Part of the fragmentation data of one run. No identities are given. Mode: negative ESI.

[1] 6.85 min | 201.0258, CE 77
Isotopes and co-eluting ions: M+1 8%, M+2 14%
strong (>30%): 59.0140
medium (5-30%): 61.9887 201.0261
weak (<5%): 53.6462 65.2663 68.4795 70.6498

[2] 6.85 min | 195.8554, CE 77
strong (>30%): 61.9885
medium (5-30%): 51.6836 52.8596 89.3691 135.3971

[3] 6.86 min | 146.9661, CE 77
strong (>30%): 61.9885
weak (<5%): 45.9936 146.9659

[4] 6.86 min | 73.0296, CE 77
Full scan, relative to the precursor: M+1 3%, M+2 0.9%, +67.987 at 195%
strong (>30%): 73.0296
weak (<5%): 41.4711

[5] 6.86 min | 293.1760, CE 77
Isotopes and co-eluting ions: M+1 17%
strong (>30%): 220.1473 221.1552 236.1055
medium (5-30%): 293.1767
weak (<5%): 71.0139 73.9227 77.9037 79.0791 192.1175 193.1603

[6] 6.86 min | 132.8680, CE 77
strong (>30%): 132.8682
weak (<5%): 44.9732 97.0904

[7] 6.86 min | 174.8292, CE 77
strong (>30%): 174.8287
medium (5-30%): 46.6416 57.3245 73.8555 77.2234 82.9052 146.2788

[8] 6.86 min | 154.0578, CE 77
strong (>30%): 47.9996
medium (5-30%): 59.2332 88.8885 107.3957

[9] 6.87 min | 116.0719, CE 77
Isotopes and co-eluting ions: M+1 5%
strong (>30%): 116.0719
weak (<5%): 116.0437 116.0500

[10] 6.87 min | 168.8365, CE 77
strong (>30%): 168.8365
medium (5-30%): 63.1224 70.5652 80.6632 90.7666 103.2857 112.6283 139.3749

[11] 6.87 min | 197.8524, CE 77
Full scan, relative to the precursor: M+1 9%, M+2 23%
strong (>30%): 61.9885 116.0719
medium (5-30%): 49.4232 51.6176 79.6392 94.7184 145.7510

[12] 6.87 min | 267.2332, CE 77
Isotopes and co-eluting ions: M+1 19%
strong (>30%): 267.2305
medium (5-30%): 197.0095 200.8554

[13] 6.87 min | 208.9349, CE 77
strong (>30%): 48.4202 49.4156 69.0724 85.1972 95.1926

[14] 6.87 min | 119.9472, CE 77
strong (>30%): 61.9886
medium (5-30%): 60.0213

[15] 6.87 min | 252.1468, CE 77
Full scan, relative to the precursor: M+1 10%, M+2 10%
strong (>30%): 210.1252
medium (5-30%): 52.4392 53.9814 70.1535 110.7373

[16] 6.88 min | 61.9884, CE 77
strong (>30%): 61.9885
medium (5-30%): 45.9935

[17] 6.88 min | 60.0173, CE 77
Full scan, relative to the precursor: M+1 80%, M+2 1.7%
strong (>30%): 60.0173

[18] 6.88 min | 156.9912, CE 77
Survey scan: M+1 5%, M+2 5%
strong (>30%): 59.0140
medium (5-30%): 43.0762 79.2403 97.7124 98.3206 152.4846

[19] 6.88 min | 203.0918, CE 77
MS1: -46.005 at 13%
strong (>30%): 121.0887
medium (5-30%): 59.0141 151.6276
weak (<5%): 91.6868

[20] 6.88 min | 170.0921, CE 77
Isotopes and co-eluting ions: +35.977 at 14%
strong (>30%): 153.0657
medium (5-30%): 69.9243 71.8910 72.0091 170.0921

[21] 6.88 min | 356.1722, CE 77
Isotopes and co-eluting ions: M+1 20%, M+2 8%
strong (>30%): 50.4411 57.2575 94.6331 120.3414 127.5484 129.6975 142.0409 235.2447

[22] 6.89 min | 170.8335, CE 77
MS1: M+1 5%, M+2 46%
strong (>30%): 170.8335
medium (5-30%): 127.0767
weak (<5%): 72.0929 131.8897 135.0081

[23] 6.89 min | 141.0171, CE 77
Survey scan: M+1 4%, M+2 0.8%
strong (>30%): 59.0139
weak (<5%): 52.9055 74.8835

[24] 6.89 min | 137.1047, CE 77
strong (>30%): 137.1048
medium (5-30%): 99.9260
weak (<5%): 48.9308 93.0461

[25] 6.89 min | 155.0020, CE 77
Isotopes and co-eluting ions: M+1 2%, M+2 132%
strong (>30%): 54.9917 56.7552

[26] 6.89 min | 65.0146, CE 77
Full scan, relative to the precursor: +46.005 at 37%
strong (>30%): 65.0147

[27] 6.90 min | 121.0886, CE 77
strong (>30%): 121.0887
weak (<5%): 121.0300 121.0587 121.0656 121.1114 121.1257

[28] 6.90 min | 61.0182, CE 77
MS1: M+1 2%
strong (>30%): 61.0182

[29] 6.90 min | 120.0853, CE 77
strong (>30%): 61.9884 120.0854
weak (<5%): 94.0872

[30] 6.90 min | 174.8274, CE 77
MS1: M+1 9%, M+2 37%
strong (>30%): 174.8284
medium (5-30%): 60.9889 87.2164 133.3044 145.0820 165.7171

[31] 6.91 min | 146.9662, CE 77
strong (>30%): 61.9885
weak (<5%): 45.9936 146.9665

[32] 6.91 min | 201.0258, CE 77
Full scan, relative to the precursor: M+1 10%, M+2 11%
strong (>30%): 59.0139
weak (<5%): 46.4366 84.4513 92.4168 93.0354 104.2155 132.4769

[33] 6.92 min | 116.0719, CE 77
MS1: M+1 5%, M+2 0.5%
strong (>30%): 116.0719
weak (<5%): 116.0498 116.1063

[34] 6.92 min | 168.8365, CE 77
strong (>30%): 168.8365
medium (5-30%): 44.2682 50.9187 56.0265 76.7428 79.7264 158.5886

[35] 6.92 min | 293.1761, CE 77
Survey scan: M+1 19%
strong (>30%): 220.1470 221.1548 236.1056
medium (5-30%): 71.0139 192.1165
weak (<5%): 56.0212 81.0162 96.9606 156.8106

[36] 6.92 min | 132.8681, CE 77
strong (>30%): 132.8681
weak (<5%): 110.1182 122.0229

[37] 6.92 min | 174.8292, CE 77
strong (>30%): 174.8286
medium (5-30%): 42.6347 78.6165 104.8311 108.0365 113.3214 152.3316

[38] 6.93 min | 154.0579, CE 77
strong (>30%): 47.9995
medium (5-30%): 40.3456 41.1196 45.5815 47.6929 54.9944 61.4206 65.5276 69.3187 115.3252 125.2320 147.2370

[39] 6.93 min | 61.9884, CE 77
strong (>30%): 61.9885
medium (5-30%): 45.9935

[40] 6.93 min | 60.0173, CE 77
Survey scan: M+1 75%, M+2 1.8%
strong (>30%): 60.0173

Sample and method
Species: Escherichia coli
MS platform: Thermo Orbitrap Exploris 240
Run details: dose: 4x MIC; material: bacterial cell pellet; time: 4 h; strain: clinical isolate
Title: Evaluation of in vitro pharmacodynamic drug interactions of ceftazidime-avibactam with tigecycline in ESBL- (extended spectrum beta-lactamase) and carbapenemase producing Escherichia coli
